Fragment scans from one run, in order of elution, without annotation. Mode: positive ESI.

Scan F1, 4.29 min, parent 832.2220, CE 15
73.047:6 147.064:12 207.028:12 209.034:8 221.081:57 222.078:8 266.994:34 281.047:81 282.044:22 283.041:8 283.055:6 326.955:10 341.012:27 342.013:7 355.063:100 356.061:45 357.060:19 401.988:6 404.673:10 415.030:10 832.217:19 832.231:31

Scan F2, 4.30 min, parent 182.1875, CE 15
82.010:33 100.110:100 165.103:67 182.188:23

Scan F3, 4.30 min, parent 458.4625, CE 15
91.053:3 153.072:2 198.215:5 198.223:4 212.233:19 213.240:3 292.183:1 304.207:3 310.348:2 335.131:1 363.228:2 366.402:48 367.191:2 367.407:21 378.167:2 381.962:1 390.169:2 437.113:1 441.265:2 445.838:1 450.150:1 458.462:100

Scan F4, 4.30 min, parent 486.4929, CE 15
116.891:2 164.113:1 198.219:3 212.233:4 213.234:3 240.260:10 240.268:2 335.157:3 342.853:1 348.316:2 350.171:1 391.111:2 394.391:2 394.432:27 394.963:2 395.424:1 395.437:12 396.433:3 427.990:1 457.779:2 471.474:2 486.495:100

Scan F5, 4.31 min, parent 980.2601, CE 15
73.045:12 147.064:33 149.042:12 207.029:20 221.079:59 266.995:16 281.046:100 282.048:19 341.007:24 341.014:45 342.012:16 355.064:79 356.063:21 357.062:26 359.020:17 400.983:17 415.027:13 429.072:38 429.083:88 430.078:63 503.102:20 980.257:63

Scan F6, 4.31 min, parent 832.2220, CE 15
73.046:8 147.063:22 148.063:7 207.029:18 221.080:69 222.082:13 223.076:8 266.993:24 281.045:58 282.046:13 326.960:8 341.007:6 341.013:17 343.007:11 355.063:100 356.065:50 357.065:13 400.981:10 415.023:5 415.030:10 429.080:16 832.224:38

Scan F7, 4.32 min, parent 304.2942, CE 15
51.948:1 56.007:2 58.065:2 60.961:1 65.048:2 88.105:2 91.052:28 92.056:7 116.121:3 173.057:2 174.089:1 186.240:2 212.233:57 213.237:13 223.846:2 230.237:2 257.956:2 265.019:3 274.198:1 279.118:2 298.742:3 304.294:100

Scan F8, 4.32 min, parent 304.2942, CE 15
58.064:3 91.053:30 110.094:2 138.093:3 165.069:1 212.234:52 213.231:2 213.236:9 249.229:1 249.979:1 250.981:2 266.017:3 268.014:1 291.132:3 304.295:100

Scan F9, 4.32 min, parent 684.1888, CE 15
147.064:27 149.043:7 207.030:32 221.080:36 266.988:6 266.995:8 268.990:9 281.044:12 282.051:5 341.012:100 342.014:43 343.012:14 355.065:36 356.058:18 356.068:8 359.020:6 429.077:33 429.086:16 430.082:15 431.081:13 684.181:13 684.196:18

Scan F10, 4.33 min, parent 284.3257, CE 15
96.079:6 103.876:4 116.928:8 121.065:4 127.978:4 134.939:6 138.949:7 145.060:3 174.095:3 175.906:6 184.106:3 186.053:6 186.969:4 186.974:6 207.009:3 213.032:4 236.107:9 250.961:4 284.325:100

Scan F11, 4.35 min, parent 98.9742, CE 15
52.053:49 54.929:100 56.949:60 66.084:43 70.001:60 71.913:56 73.932:40 78.989:48 86.052:63 98.975:89

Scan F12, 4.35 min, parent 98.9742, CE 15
58.480:75 67.488:53 74.596:100 83.232:52

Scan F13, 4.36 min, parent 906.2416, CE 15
207.026:19 221.079:30 222.082:12 266.995:22 281.045:41 282.043:11 295.097:11 341.015:74 342.013:17 355.062:80 355.071:15 356.063:28 357.063:11 415.026:16 429.079:100 430.077:14 430.086:14 485.666:16 724.785:12 764.067:21 906.232:24 906.252:24

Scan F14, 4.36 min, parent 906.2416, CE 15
147.062:27 207.026:39 221.082:36 222.080:14 266.992:17 281.039:14 281.047:49 282.052:17 295.100:20 341.013:93 342.012:24 343.011:33 355.060:58 355.068:52 356.061:31 369.118:12 415.029:14 429.081:100 430.086:14 431.074:12 431.083:20 906.239:77

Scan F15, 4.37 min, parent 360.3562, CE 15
91.053:16 92.056:1 98.960:1 267.768:1 267.954:2 268.295:44 268.780:1 269.298:7 360.356:100

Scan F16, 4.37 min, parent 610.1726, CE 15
147.063:30 221.078:53 266.993:55 266.998:16 267.998:26 281.038:14 281.045:17 281.052:28 282.046:18 326.957:18 328.744:14 339.033:10 355.064:100 356.065:22 357.063:39 400.978:16 401.979:12 448.006:11 458.460:10 519.282:10 529.879:21 610.174:43

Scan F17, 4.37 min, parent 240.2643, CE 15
78.982:9 84.886:5 135.076:7 168.076:4 180.099:8 187.149:15 196.967:6 209.988:6 221.196:8 222.182:6 226.106:14 226.155:6 228.148:6 240.265:100

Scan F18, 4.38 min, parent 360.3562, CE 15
91.054:10 268.295:48 269.296:10 360.357:100

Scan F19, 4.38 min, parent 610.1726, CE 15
147.063:34 199.870:8 207.027:14 221.080:49 250.962:7 266.993:55 267.996:14 269.000:9 281.046:18 282.044:7 283.048:10 326.958:7 328.953:8 345.908:26 355.063:100 356.062:44 357.054:12 357.060:18 400.974:15 415.027:14 529.880:10 610.170:22

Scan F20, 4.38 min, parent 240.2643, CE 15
95.034:6 98.976:23 141.036:25 164.987:10 169.041:18 173.083:10 183.074:23 194.956:14 228.125:10 240.267:100

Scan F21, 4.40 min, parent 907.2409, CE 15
147.062:12 207.029:31 221.077:28 221.082:42 267.990:12 281.047:69 282.049:16 341.010:88 342.012:29 343.011:24 355.062:61 355.069:33 356.061:32 356.069:12 357.061:19 429.080:100 430.081:37 431.072:27 606.312:18 758.206:14 835.206:14 907.237:47

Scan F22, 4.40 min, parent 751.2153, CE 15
120.875:55 280.830:83 317.119:49 383.123:58 399.172:60 400.665:42 415.789:45 460.924:65 477.556:45 481.016:83 493.112:68 505.722:63 532.305:57 536.287:72 608.534:54 659.606:57 663.412:45 692.447:49 706.336:100 721.545:78 730.403:72 742.331:46

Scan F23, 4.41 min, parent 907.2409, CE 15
73.047:18 147.064:32 207.025:19 207.030:21 221.082:78 266.995:27 267.995:18 268.989:13 281.045:47 283.042:24 326.955:17 341.011:67 342.006:14 343.007:24 355.063:95 356.062:30 358.063:16 402.970:14 429.081:100 430.082:23 431.086:26 907.243:80

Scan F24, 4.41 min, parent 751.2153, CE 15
112.892:39 154.118:34 228.016:51 310.377:34 314.094:60 336.038:65 417.344:27 426.350:27 476.582:26 503.320:48 537.112:27 575.046:57 616.506:46 624.536:28 632.498:33 649.486:72 662.635:54 692.327:29 694.937:40 696.268:41 711.233:100 751.207:40

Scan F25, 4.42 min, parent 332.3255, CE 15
91.053:19 92.056:1 240.264:47 241.268:9 332.326:100

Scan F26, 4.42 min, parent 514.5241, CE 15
58.064:1 81.068:3 219.750:1 226.247:3 228.271:2 240.263:17 240.271:3 241.268:3 268.301:2 305.168:2 318.367:2 336.406:2 353.392:2 395.479:2 412.182:2 422.463:40 423.453:1 423.469:11 424.470:4 433.262:2 476.164:3 514.524:100

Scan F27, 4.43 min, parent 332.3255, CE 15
91.053:15 92.057:1 240.264:48 241.268:5 332.325:100

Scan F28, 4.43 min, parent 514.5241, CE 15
59.068:2 65.037:1 188.068:1 226.249:6 228.075:1 240.094:1 240.264:16 241.267:4 241.275:2 255.759:1 293.756:1 315.134:2 383.160:1 411.180:3 422.205:1 422.461:36 423.465:15 424.469:4 427.963:2 436.779:1 457.167:2 514.524:100

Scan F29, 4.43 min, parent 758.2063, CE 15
147.063:25 207.026:24 221.081:58 281.043:51 281.049:55 282.046:22 283.046:25 324.982:12 326.961:20 341.011:100 342.009:18 355.057:17 355.066:14 415.028:25 416.028:11 417.025:10 428.501:11 429.079:19 430.083:10 503.100:38 504.096:18 758.202:36

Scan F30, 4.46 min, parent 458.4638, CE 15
91.053:5 190.181:2 198.211:2 198.222:3 212.233:18 213.239:3 245.822:2 288.882:2 352.132:2 352.285:4 366.401:52 367.398:7 367.407:22 373.149:4 384.277:2 400.026:3 415.180:2 432.208:2 435.172:2 441.336:2 446.198:3 458.463:100

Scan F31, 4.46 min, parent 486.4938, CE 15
58.063:5 91.053:2 160.084:2 198.220:3 198.981:3 212.234:25 226.254:2 240.260:13 240.268:7 241.265:4 285.194:2 313.758:4 316.197:3 341.009:4 394.128:4 394.433:78 395.426:4 395.439:13 396.445:3 400.976:6 405.885:3 486.494:100

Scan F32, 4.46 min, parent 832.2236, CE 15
73.045:7 147.064:13 207.029:10 221.080:29 222.081:7 261.748:5 266.995:19 281.048:38 282.050:8 341.008:18 341.018:11 342.012:11 355.063:100 356.061:10 357.064:15 400.974:7 415.028:6 429.081:7 430.080:7 431.081:8 460.948:4 832.225:18

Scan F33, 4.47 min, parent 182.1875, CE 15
129.067:30 144.064:16 164.066:37 167.069:16 182.186:100

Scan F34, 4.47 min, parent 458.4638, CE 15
91.053:5 121.064:2 199.223:4 212.234:26 213.235:2 213.239:3 227.976:2 240.226:3 271.102:3 366.405:53 366.725:1 367.406:18 369.419:2 398.758:1 411.665:4 430.084:1 439.394:2 441.175:2 442.223:4 443.815:7 450.918:3 458.465:100

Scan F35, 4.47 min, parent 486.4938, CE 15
91.054:3 136.075:4 139.097:2 196.198:3 212.237:3 240.255:2 240.262:10 240.272:3 241.266:1 247.042:3 369.320:2 373.189:2 393.102:2 394.426:10 394.435:34 395.254:2 395.439:18 396.446:2 454.172:2 455.349:2 457.944:3 486.493:100

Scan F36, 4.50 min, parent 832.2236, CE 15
73.046:15 147.064:13 207.028:11 221.079:23 222.082:10 266.995:32 281.047:48 282.044:6 283.047:8 322.122:8 326.960:6 341.010:29 355.063:100 356.060:17 356.069:10 357.058:23 415.019:8 415.031:11 416.030:7 429.079:7 580.111:6 832.230:30

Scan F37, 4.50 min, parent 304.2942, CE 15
58.064:2 73.876:2 91.053:32 102.123:3 116.928:2 124.074:2 131.039:2 148.159:2 178.999:2 202.054:2 212.234:58 213.238:13 224.945:2 227.891:3 231.917:3 238.254:2 261.114:2 262.215:2 266.990:2 268.870:2 276.345:2 304.293:100

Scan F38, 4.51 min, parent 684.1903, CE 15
73.046:7 147.064:24 207.028:45 208.028:14 221.080:31 222.085:7 266.992:24 281.046:23 282.048:9 341.012:100 342.013:34 343.008:11 355.065:55 356.065:18 400.972:5 401.976:9 429.078:68 430.080:19 431.078:25 432.086:7 472.712:6 684.189:16

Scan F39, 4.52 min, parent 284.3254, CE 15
60.998:7 66.998:8 71.087:6 75.906:6 76.950:11 88.955:7 116.969:8 117.017:6 124.152:8 128.918:7 171.940:7 183.103:7 184.087:6 203.065:10 206.775:6 211.123:8 225.095:7 238.967:6 249.302:8 253.948:6 268.072:14 284.326:100

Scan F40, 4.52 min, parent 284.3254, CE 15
79.054:13 82.064:4 97.051:4 104.964:3 116.931:4 120.078:5 126.992:2 130.081:4 133.065:3 147.116:7 166.081:3 181.019:2 185.073:3 200.128:4 202.964:5 219.959:4 241.065:5 242.061:7 244.143:3 246.179:6 266.726:3 284.325:100

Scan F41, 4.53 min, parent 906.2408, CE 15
147.064:22 207.027:63 221.080:72 222.081:16 258.079:14 267.999:14 281.046:61 282.047:17 283.042:15 295.099:15 324.982:22 341.010:100 342.008:46 342.019:13 343.011:14 355.063:81 356.064:43 429.081:77 430.080:27 638.092:13 906.229:18 906.248:49

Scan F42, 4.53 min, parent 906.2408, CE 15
207.031:19 221.080:34 222.082:13 266.994:19 281.047:100 282.044:13 295.097:13 326.959:14 327.962:11 341.014:49 342.014:13 343.007:11 355.063:96 356.066:47 357.061:15 400.981:15 415.031:21 429.079:78 430.082:37 431.083:12 906.228:11 906.247:42

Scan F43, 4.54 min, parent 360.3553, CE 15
91.053:11 92.055:1 107.083:1 146.881:1 236.007:1 268.295:47 269.299:15 270.300:1 360.357:100

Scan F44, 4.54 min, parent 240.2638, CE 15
81.066:7 100.073:7 100.111:10 140.140:8 150.053:9 152.081:7 158.979:8 179.156:4 188.073:6 240.264:100

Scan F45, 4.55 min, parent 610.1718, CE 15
73.046:26 147.064:12 198.879:10 221.080:33 222.080:8 248.982:8 266.994:34 267.992:13 267.998:17 281.048:37 282.048:10 326.961:11 332.927:9 343.922:8 355.063:100 356.066:26 372.090:9 400.973:13 400.983:8 402.975:15 529.883:7 610.172:23

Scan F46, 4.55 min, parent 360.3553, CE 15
91.053:19 268.295:42 269.293:2 269.300:6 360.356:100

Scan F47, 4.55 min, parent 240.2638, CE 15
81.069:7 85.039:5 94.064:14 113.089:5 134.942:6 135.076:12 180.170:7 181.164:5 182.880:12 187.133:4 189.869:6 194.958:9 200.108:8 223.044:4 240.264:100

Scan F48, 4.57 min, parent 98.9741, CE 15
54.976:57 57.085:68 64.920:61 68.945:54 69.074:54 90.978:93 92.954:100 93.069:68

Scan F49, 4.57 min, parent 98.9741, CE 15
84.632:100

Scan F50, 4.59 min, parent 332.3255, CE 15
91.053:17 92.057:2 240.264:46 241.267:8 332.325:100

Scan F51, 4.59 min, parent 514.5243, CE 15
91.052:2 169.871:1 212.231:2 226.247:1 237.285:1 240.263:17 240.272:4 241.270:3 268.289:2 280.753:1 322.005:1 347.144:1 421.153:2 422.464:44 422.815:1 423.466:13 424.474:3 426.381:1 505.046:2 506.984:1 510.821:2 514.524:100

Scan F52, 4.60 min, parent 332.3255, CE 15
91.053:17 92.057:1 240.265:45 241.267:9 332.326:100

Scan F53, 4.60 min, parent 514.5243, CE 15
58.063:1 91.052:5 92.058:1 212.228:2 214.968:1 226.248:1 228.251:1 240.264:19 246.067:1 268.298:2 284.750:1 316.283:1 319.197:1 332.133:1 383.736:1 420.077:2 422.463:35 423.466:10 423.480:1 424.479:1 507.206:1 514.525:100

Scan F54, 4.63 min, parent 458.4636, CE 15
58.065:2 91.055:1 106.900:2 107.049:2 114.893:2 135.079:2 152.069:1 198.217:2 205.121:4 212.230:12 212.236:11 213.239:7 263.190:1 333.102:4 366.038:2 366.405:38 367.399:4 367.406:3 368.413:2 373.111:2 422.262:2 458.464:100

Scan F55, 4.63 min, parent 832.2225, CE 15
73.045:11 147.064:20 207.024:9 207.030:20 221.080:65 222.080:24 266.996:14 281.046:87 282.043:11 326.964:13 341.010:34 341.018:17 342.014:17 355.066:100 356.064:69 357.062:25 400.980:11 415.032:24 429.076:10 503.095:14 504.096:17 832.224:64

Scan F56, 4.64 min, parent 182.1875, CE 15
53.997:10 82.995:20 94.076:35 100.110:14 100.955:10 114.073:19 144.067:10 182.188:100

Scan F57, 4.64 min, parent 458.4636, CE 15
91.053:8 135.078:3 148.075:3 189.085:2 198.215:4 207.030:2 210.144:2 212.234:29 213.236:7 242.997:4 251.773:2 279.132:6 312.813:3 354.328:2 366.404:70 367.400:9 367.411:13 384.458:2 402.435:4 410.431:2 424.200:2 458.465:100

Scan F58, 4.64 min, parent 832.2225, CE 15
147.065:15 207.027:5 207.033:9 221.077:17 221.081:40 222.081:8 266.994:23 268.995:7 281.046:37 282.046:16 283.040:5 288.763:6 326.961:9 341.013:17 355.063:100 356.065:18 357.061:13 400.975:10 415.031:9 429.077:11 503.094:8 832.223:46

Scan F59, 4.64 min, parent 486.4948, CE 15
147.077:2 177.087:2 198.214:3 198.864:2 212.232:11 212.239:14 213.237:2 240.263:8 241.266:4 243.249:2 272.097:2 366.098:1 368.957:2 385.954:3 394.423:9 394.435:31 394.462:2 395.439:21 396.439:2 400.968:2 483.003:2 486.494:100

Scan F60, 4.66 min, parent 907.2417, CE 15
139.116:17 208.024:21 221.082:67 222.078:18 281.046:71 282.046:27 341.011:85 343.004:17 343.014:25 348.269:17 355.064:100 356.058:53 357.063:44 357.659:17 415.024:34 429.077:38 429.084:46 430.078:80 431.078:40 432.070:17 641.943:18 907.245:59

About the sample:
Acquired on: Waters SYNAPT G2-S
